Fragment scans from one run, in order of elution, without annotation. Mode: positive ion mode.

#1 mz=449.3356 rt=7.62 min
major, 30-100% | 59.0631,449.3374

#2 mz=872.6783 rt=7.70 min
major, 30-100% | 814.6334,872.6841
moderate, 5-30% | 184.0735
minor, 0-5% | 687.6279,789.6202

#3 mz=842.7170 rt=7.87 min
major, 30-100% | 842.7150
moderate, 5-30% | 184.0734,604.5934,657.5763,757.5553,766.6536,783.6042,784.5761
minor, 0-5% | 185.0761,264.2669,655.5713,659.6326,782.5526,784.6454

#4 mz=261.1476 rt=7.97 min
major, 30-100% | 98.9764
moderate, 5-30% | 99.9793,140.0080,141.0035,143.0548,158.9949,159.0336,159.9946,160.0368,201.0543,201.0663,201.0910,220.0604,244.1295

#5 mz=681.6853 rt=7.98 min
major, 30-100% | 664.4520,681.6858
moderate, 5-30% | 88.1144,495.2662,496.2711,552.3326,576.5746,608.3959
minor, 0-5% | 551.3160,551.3375,607.3846

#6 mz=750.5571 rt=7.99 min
major, 30-100% | 750.5563
moderate, 5-30% | 88.1124,184.0724
minor, 0-5% | 185.0752,186.0757,390.2683,609.5226,609.5569,609.5849,668.5356

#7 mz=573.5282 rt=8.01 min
major, 30-100% | 573.5339
moderate, 5-30% | 500.4427
minor, 0-5% | 59.0633,123.1173,434.4011,482.4466,571.7042

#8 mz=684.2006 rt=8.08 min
major, 30-100% | 684.2004
moderate, 5-30% | 341.0185,355.0715,429.0880
minor, 0-5% | 147.0643,207.0316,221.0842,266.9996,281.0493,295.1072,400.9793,489.0511,563.0616,651.1486

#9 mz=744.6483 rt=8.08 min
major, 30-100% | 744.6458
moderate, 5-30% | 100.1137,184.0741
minor, 0-5% | 83.0886,343.1929,344.1982,400.2256,430.3313,603.5363,603.5646,629.5363,643.5739,683.4935,684.5001

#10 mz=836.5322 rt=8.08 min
major, 30-100% | 651.5330,653.6028,777.5951,836.5214
moderate, 5-30% | 184.0723,185.0776,695.5015,749.6254,776.5834,777.5368
minor, 0-5% | 631.5524,652.6029,653.5493,656.6182

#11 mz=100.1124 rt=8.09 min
major, 30-100% | 55.0579,83.0874,100.1144
moderate, 5-30% | 53.0425
minor, 0-5% | 58.0685

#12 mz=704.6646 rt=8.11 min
major, 30-100% | 704.6636
moderate, 5-30% | 59.0632,628.6027
minor, 0-5% | 184.0725,313.2772,392.2874,563.5302,610.6164,646.6325,686.5605,702.3970

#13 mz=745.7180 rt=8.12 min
major, 30-100% | 628.6000,646.6093
moderate, 5-30% | 100.1118,184.0721,262.2505,598.5948,604.5455,630.5585,745.7130
minor, 0-5% | 101.1121,185.0742,280.2679,610.5695,610.5951

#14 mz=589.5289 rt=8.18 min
major, 30-100% | 589.5359
moderate, 5-30% | 59.0644
minor, 0-5% | 367.2017,515.4650,516.4732,516.4926

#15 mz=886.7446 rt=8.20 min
major, 30-100% | 886.7422
minor, 0-5% | 184.0711,504.3362,506.3497,506.3765,602.3188,701.0117,701.5574,703.5552,810.6769,810.7175,826.5465,826.5851,827.5666

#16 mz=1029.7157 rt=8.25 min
major, 30-100% | 1018.7206
moderate, 5-30% | 184.0728,857.6373,981.6249,1029.7063
minor, 0-5% | 1019.7180

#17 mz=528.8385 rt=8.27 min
major, 30-100% | 367.1939,528.8390
moderate, 5-30% | 507.3447

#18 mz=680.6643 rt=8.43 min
major, 30-100% | 680.6642
moderate, 5-30% | 59.0633,607.3887,663.4507
minor, 0-5% | 264.2685,439.2022,495.2635,512.2398,551.3257,604.5992,622.6143

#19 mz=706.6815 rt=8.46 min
major, 30-100% | 706.6796
moderate, 5-30% | 59.0632
minor, 0-5% | 184.0731,264.2682,630.6194,648.6170,704.3994

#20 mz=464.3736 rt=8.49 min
major, 30-100% | 74.0980
moderate, 5-30% | 88.1140,382.4044,404.0172,429.0970,431.0851,447.1085,447.1262
minor, 0-5% | 59.0646,102.1367,171.1456,343.0231,417.3355

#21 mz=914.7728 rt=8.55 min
major, 30-100% | 914.7698
moderate, 5-30% | 88.1133
minor, 0-5% | 731.5861,785.5709,786.5876,788.6185,795.5524,810.5907,829.5602,855.5835,856.5810

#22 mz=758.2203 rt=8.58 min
major, 30-100% | 758.2196
moderate, 5-30% | 281.0502,341.0180,429.0874,503.1053
minor, 0-5% | 147.0647,184.0729,207.0306,221.0835,266.9977,326.9641,355.0696,415.0361,699.4836

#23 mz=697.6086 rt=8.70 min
major, 30-100% | 697.6064
moderate, 5-30% | 59.0629,582.5419
minor, 0-5% | 307.1883,413.2841,512.2409,599.5092,624.3893,679.6954,680.4022,680.4352,695.2343

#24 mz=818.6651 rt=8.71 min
major, 30-100% | 818.6583
moderate, 5-30% | 184.0723,760.5801
minor, 0-5% | 185.0762,633.5764

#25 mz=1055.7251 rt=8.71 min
major, 30-100% | 1042.7185,1046.7452,1047.7583
moderate, 5-30% | 885.6683,983.6439,997.7379,1009.6641,1041.7096
minor, 0-5% | 184.0739,859.6676,1040.7261,1043.7454

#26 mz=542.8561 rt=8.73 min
major, 30-100% | 367.1926,542.8568
moderate, 5-30% | 535.3810
minor, 0-5% | 163.0138

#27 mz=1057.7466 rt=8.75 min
major, 30-100% | 1046.7539
moderate, 5-30% | 885.6727,1009.6636,1047.7588,1057.7465
minor, 0-5% | 184.0736

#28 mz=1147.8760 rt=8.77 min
major, 30-100% | 1046.7523
moderate, 5-30% | 1147.8695
minor, 0-5% | 184.0745,550.3292,651.2693,718.5078,1047.7717,1068.7317

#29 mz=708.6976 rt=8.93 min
major, 30-100% | 708.6967
moderate, 5-30% | 59.0634
minor, 0-5% | 184.0714,409.3296,411.3467,435.3478,519.4474,542.8502,603.5347,607.3942,632.6402,663.4458,691.5966,706.4358

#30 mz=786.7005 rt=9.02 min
major, 30-100% | 786.6976
moderate, 5-30% | 88.1132,184.0724
minor, 0-5% | 603.5223,699.5968,727.5016

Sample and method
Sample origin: Mus musculus
Run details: enos background: +/+; genotype: db/db; health: diabetic; material: retina
Dataset: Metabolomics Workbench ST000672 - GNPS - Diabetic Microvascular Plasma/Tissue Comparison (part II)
